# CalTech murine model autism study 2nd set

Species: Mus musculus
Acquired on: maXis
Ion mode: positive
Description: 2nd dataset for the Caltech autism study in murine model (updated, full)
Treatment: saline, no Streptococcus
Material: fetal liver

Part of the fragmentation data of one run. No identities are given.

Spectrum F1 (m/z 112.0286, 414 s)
- 79.017|86
- 84.015|195
- 88.003|70
- 90.020|115
- 93.019|622
- 97.027|102
- 99.019|249
- 102.028|86
- 103.028|128
- 106.015|105
- 112.029|999

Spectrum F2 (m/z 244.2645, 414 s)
- 120.961|30
- 139.109|36
- 164.986|41
- 170.976|40
- 188.927|75
- 190.057|40
- 195.051|55
- 198.995|85
- 207.068|75
- 209.017|36
- 216.756|77
- 226.073|45
- 226.874|45
- 244.266|999

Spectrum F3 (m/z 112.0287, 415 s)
- 75.049|50
- 84.018|97
- 90.015|101
- 93.020|255
- 99.022|84
- 103.023|39
- 112.028|999

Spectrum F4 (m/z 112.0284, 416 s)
- 75.010|24
- 84.012|72
- 88.004|32
- 88.022|64
- 90.012|65
- 93.020|223
- 97.031|58
- 99.004|41
- 99.021|183
- 102.026|38
- 106.026|31
- 107.012|68
- 112.027|999

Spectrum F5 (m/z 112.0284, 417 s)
- 75.010|42
- 84.017|99
- 88.022|44
- 89.004|62
- 93.027|68
- 97.011|85
- 98.946|23
- 99.021|238
- 106.032|50
- 109.021|60
- 112.028|999

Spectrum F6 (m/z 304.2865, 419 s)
- 85.102|108
- 121.028|48
- 122.082|146
- 123.084|62
- 129.051|53
- 135.078|67
- 146.033|69
- 181.059|53
- 187.049|41
- 192.185|45
- 220.977|60
- 224.876|53
- 244.088|62
- 245.035|38
- 249.105|88
- 250.051|41
- 250.962|38
- 256.078|72
- 301.010|60
- 302.193|45
- 302.273|88
- 304.282|999

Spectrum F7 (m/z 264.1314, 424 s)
- 113.079|177
- 131.000|123
- 132.950|84
- 153.072|89
- 156.979|128
- 167.022|79
- 177.064|98
- 219.175|197
- 223.062|93
- 226.042|108
- 236.115|256
- 237.074|167
- 242.015|157
- 247.090|143
- 264.130|999

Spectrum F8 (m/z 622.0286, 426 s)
- 204.982|27
- 235.857|19
- 247.927|19
- 274.931|21
- 287.949|25
- 289.949|27
- 331.951|45
- 375.949|24
- 393.973|21
- 411.981|38
- 413.976|22
- 458.283|18
- 475.996|35
- 477.983|22
- 485.225|19
- 500.002|22
- 540.003|57
- 547.958|18
- 558.000|18
- 578.983|18
- 620.345|22
- 622.028|999

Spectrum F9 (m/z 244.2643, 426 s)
- 81.068|27
- 85.098|35
- 112.990|20
- 130.998|27
- 131.049|24
- 135.027|23
- 148.999|35
- 159.103|14
- 160.968|14
- 169.010|21
- 173.058|22
- 202.958|28
- 211.078|37
- 216.151|31
- 221.038|24
- 226.256|94
- 244.265|999

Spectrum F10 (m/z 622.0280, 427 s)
- 145.051|27
- 168.003|45
- 245.940|68
- 269.937|34
- 289.940|28
- 300.227|27
- 310.270|33
- 311.951|46
- 331.955|43
- 352.937|25
- 393.969|27
- 415.977|27
- 459.297|27
- 476.000|26
- 477.987|46
- 494.011|48
- 500.811|25
- 540.011|69
- 558.018|85
- 559.025|28
- 620.370|30
- 622.029|999

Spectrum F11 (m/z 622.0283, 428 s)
- 162.959|15
- 185.013|16
- 232.921|23
- 245.938|46
- 247.931|38
- 285.952|18
- 289.942|32
- 292.969|17
- 311.946|23
- 331.946|16
- 341.142|16
- 351.955|17
- 363.425|16
- 403.335|17
- 455.989|22
- 475.997|37
- 477.994|30
- 540.006|132
- 541.003|23
- 542.016|22
- 558.019|32
- 622.028|999

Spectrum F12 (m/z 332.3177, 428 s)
- 134.925|38
- 148.895|49
- 149.065|87
- 178.047|54
- 189.117|49
- 192.007|39
- 194.999|82
- 205.089|47
- 211.162|57
- 215.008|42
- 218.982|42
- 239.064|39
- 257.002|41
- 258.842|60
- 270.034|54
- 270.283|233
- 276.071|50
- 278.027|47
- 286.991|38
- 295.055|39
- 324.036|61
- 332.321|999

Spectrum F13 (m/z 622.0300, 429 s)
- 133.101|24
- 162.963|26
- 208.966|21
- 209.949|20
- 228.907|30
- 246.931|37
- 266.934|30
- 267.937|26
- 289.961|25
- 305.031|23
- 311.951|68
- 331.953|51
- 353.949|21
- 393.972|50
- 413.978|26
- 415.976|29
- 447.085|22
- 455.979|27
- 475.994|27
- 478.001|52
- 540.003|48
- 622.027|999

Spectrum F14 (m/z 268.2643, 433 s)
- 100.076|68
- 131.003|125
- 137.048|65
- 142.034|109
- 149.014|96
- 166.978|56
- 167.003|75
- 167.022|65
- 177.008|159
- 178.057|115
- 179.023|205
- 202.974|68
- 203.839|72
- 207.067|90
- 214.030|65
- 221.040|134
- 230.098|75
- 236.095|81
- 238.086|65
- 245.092|72
- 251.202|72
- 268.265|999

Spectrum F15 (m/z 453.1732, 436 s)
- 136.063|61
- 179.988|52
- 209.098|54
- 221.039|58
- 249.058|70
- 285.020|72
- 287.123|70
- 288.943|70
- 295.966|52
- 305.017|72
- 334.065|70
- 342.061|65
- 353.185|88
- 364.324|90
- 368.088|72
- 374.978|105
- 391.144|63
- 403.094|74
- 405.120|92
- 405.484|76
- 408.188|65
- 453.176|999

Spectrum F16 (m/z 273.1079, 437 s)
- 75.009|95
- 85.030|92
- 119.085|999
- 126.027|82
- 131.003|210
- 135.031|135
- 135.080|279
- 136.054|115
- 139.032|281
- 148.048|100
- 170.064|87
- 178.055|89
- 203.019|107
- 206.071|578
- 207.075|120
- 209.031|204
- 227.091|87
- 236.084|158
- 244.083|89
- 245.092|215
- 254.096|181
- 273.110|547

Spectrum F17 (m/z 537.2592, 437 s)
- 119.086|999
- 120.090|151
- 123.055|728
- 124.056|57
- 128.030|23
- 129.054|56
- 133.067|34
- 133.106|31
- 135.081|206
- 136.084|36
- 151.071|20
- 281.138|120
- 281.177|26
- 282.148|56
- 369.045|27
- 415.213|612
- 416.217|137
- 417.216|47
- 437.186|27
- 537.253|41

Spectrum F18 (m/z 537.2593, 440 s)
- 107.085|33
- 111.043|59
- 119.086|999
- 120.090|135
- 123.055|876
- 124.055|114
- 124.994|27
- 129.057|44
- 135.080|385
- 136.083|22
- 147.065|31
- 184.076|35
- 281.138|184
- 306.001|24
- 386.074|28
- 415.210|934
- 416.216|255
- 434.186|31
- 434.685|32
- 437.205|47
- 534.426|32
- 537.260|38

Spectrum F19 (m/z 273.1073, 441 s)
- 102.015|129
- 107.083|182
- 117.018|244
- 119.086|564
- 120.085|129
- 131.003|213
- 135.082|391
- 139.033|395
- 140.992|155
- 148.039|617
- 169.049|302
- 179.148|146
- 191.023|235
- 203.026|338
- 206.067|923
- 208.067|142
- 209.029|133
- 221.031|160
- 236.094|186
- 245.107|151
- 251.290|133
- 273.109|999

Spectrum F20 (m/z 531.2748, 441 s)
- 111.043|83
- 118.085|181
- 118.123|41
- 119.086|999
- 120.088|73
- 133.064|169
- 134.071|38
- 135.082|41
- 157.100|64
- 184.072|48
- 263.128|121
- 264.136|47
- 307.110|39
- 376.065|42
- 398.204|44
- 411.176|49
- 427.239|38
- 437.134|73
- 437.194|728
- 438.200|323
- 439.199|67
- 531.275|246

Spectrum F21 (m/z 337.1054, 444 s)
- 85.025|43
- 142.029|54
- 149.014|57
- 149.140|96
- 161.131|82
- 165.040|68
- 184.079|82
- 237.080|75
- 253.033|146
- 259.090|64
- 274.126|89
- 279.043|96
- 291.086|121
- 309.088|78
- 313.937|54
- 318.863|57
- 327.081|68
- 334.986|68
- 335.171|61
- 335.213|114
- 335.337|64
- 337.108|999

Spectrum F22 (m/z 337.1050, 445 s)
- 161.049|50
- 168.991|82
- 169.022|63
- 175.022|45
- 181.191|77
- 203.003|48
- 220.992|63
- 224.075|74
- 224.931|45
- 225.006|108
- 238.144|40
- 241.949|85
- 249.069|87
- 251.053|66
- 267.760|119
- 295.009|48
- 303.058|85
- 309.051|48
- 309.258|61
- 312.903|48
- 330.982|53
- 337.106|999

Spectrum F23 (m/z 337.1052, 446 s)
- 131.002|124
- 165.054|74
- 178.941|111
- 204.972|50
- 223.064|124
- 225.055|62
- 231.020|95
- 233.967|186
- 239.044|120
- 244.010|140
- 244.998|74
- 266.125|66
- 277.003|91
- 300.904|66
- 301.223|107
- 303.223|58
- 322.227|132
- 334.997|66
- 335.226|210
- 337.107|999

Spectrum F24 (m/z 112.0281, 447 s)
- 75.010|62
- 81.013|40
- 88.004|57
- 88.020|34
- 90.016|33
- 93.019|89
- 97.010|124
- 99.021|89
- 101.014|38
- 106.014|42
- 107.014|31
- 109.012|38
- 112.028|999

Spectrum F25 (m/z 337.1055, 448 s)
- 130.984|43
- 137.031|48
- 149.014|38
- 164.985|46
- 169.014|36
- 177.007|41
- 184.067|48
- 192.926|57
- 199.047|75
- 221.046|41
- 223.046|45
- 241.028|43
- 243.110|64
- 263.007|63
- 292.001|43
- 296.044|55
- 299.208|50
- 300.158|46
- 303.217|41
- 328.118|63
- 335.220|107
- 337.103|999

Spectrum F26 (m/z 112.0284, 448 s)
- 75.012|61
- 80.004|28
- 90.015|44
- 93.022|323
- 97.009|37
- 98.006|48
- 99.021|382
- 99.086|50
- 100.036|48
- 100.940|30
- 106.017|117
- 107.014|42
- 112.028|999

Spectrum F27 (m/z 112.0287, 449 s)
- 75.012|44
- 84.017|44
- 88.020|42
- 89.003|30
- 93.020|242
- 98.009|26
- 98.022|34
- 98.855|31
- 99.026|84
- 100.016|41
- 103.021|43
- 106.029|42
- 109.022|34
- 112.028|999

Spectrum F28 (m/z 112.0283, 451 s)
- 74.973|74
- 75.007|84
- 75.042|87
- 79.993|101
- 93.020|521
- 97.009|188
- 98.005|94
- 98.971|61
- 98.997|87
- 99.022|138
- 106.026|202
- 107.012|87
- 112.029|999

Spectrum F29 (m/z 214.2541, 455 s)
- 85.097|91
- 112.025|113
- 118.999|69
- 125.985|54
- 131.927|63
- 148.984|104
- 149.002|113
- 149.110|79
- 149.945|98
- 162.017|132
- 162.998|79
- 184.988|107
- 193.112|126
- 210.974|104
- 214.255|999

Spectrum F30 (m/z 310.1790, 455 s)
- 109.061|82
- 173.052|58
- 179.105|65
- 182.911|51
- 184.077|65
- 193.168|92
- 207.018|68
- 207.138|82
- 209.937|103
- 217.960|137
- 236.985|51
- 240.108|48
- 246.984|51
- 257.012|58
- 264.113|106
- 288.940|58
- 293.054|96
- 308.208|68
- 310.180|999
